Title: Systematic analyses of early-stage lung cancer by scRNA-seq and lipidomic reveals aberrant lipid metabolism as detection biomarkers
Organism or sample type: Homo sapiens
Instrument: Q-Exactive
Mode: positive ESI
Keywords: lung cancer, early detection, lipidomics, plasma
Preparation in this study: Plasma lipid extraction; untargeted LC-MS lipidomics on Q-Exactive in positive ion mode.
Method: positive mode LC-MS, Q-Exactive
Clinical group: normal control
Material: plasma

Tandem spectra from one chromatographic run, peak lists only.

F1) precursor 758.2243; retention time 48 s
73.0476 / 389; 89.0605 / 58; 91.0581 / 669; 91.9312 / 95; 149.0452 / 247; 167.0557 / 440;
184.0738 / 246; 225.0432 / 232; 239.0952 / 271; 267.0011 / 58; 281.0510 / 104; 283.0316 / 88;
285.0100 / 77; 299.0626 / 999; 300.0637 / 74; 344.9776 / 255; 355.0714 / 87; 359.0289 / 303;
415.0356 / 66; 429.0903 / 210; 503.1091 / 212; 758.2219 / 75

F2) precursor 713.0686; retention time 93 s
71.0380 / 184; 73.0349 / 39; 88.0646 / 287; 90.0615 / 39; 91.9289 / 35; 177.0439 / 847;
179.0408 / 999; 181.0381 / 196; 232.0436 / 39; 283.0501 / 372; 285.0475 / 953; 287.0450 / 555;
289.0414 / 42; 336.0545 / 230; 338.0510 / 850; 340.0477 / 573; 342.0451 / 126; 391.0565 / 172;
393.0515 / 222; 446.0537 / 145

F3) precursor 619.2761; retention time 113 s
59.0613 / 258; 88.1128 / 34; 102.0920 / 51; 321.1316 / 999; 322.1356 / 102

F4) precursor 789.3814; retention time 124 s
184.0739 / 32; 375.1790 / 116; 437.1947 / 999; 438.1989 / 162

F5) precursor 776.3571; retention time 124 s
91.9296 / 69; 261.1037 / 404; 262.1073 / 31; 318.1621 / 699; 319.1661 / 79; 362.1518 / 999;
363.1556 / 147; 437.1940 / 87

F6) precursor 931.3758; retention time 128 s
437.1945 / 136; 517.1741 / 999; 518.1774 / 147

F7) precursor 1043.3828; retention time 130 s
127.0160 / 47; 517.1740 / 999; 518.1776 / 144; 549.2000 / 765; 550.2034 / 109

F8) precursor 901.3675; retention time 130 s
437.1943 / 140; 438.1972 / 64; 487.1632 / 999; 488.1668 / 138

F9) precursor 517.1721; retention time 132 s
60.0817 / 49; 102.1284 / 999; 103.1317 / 78; 517.1741 / 694

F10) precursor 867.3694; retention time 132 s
175.0162 / 36; 331.1317 / 111; 387.1943 / 109; 437.1940 / 90; 453.1686 / 999; 454.1711 / 196;
549.1949 / 32

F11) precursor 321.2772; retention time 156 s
127.0732 / 49; 139.0729 / 43; 209.1515 / 999; 210.1541 / 74; 211.0968 / 40; 303.1363 / 32;
305.1335 / 34; 321.2769 / 674

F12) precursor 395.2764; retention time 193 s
59.0613 / 492; 395.2776 / 999
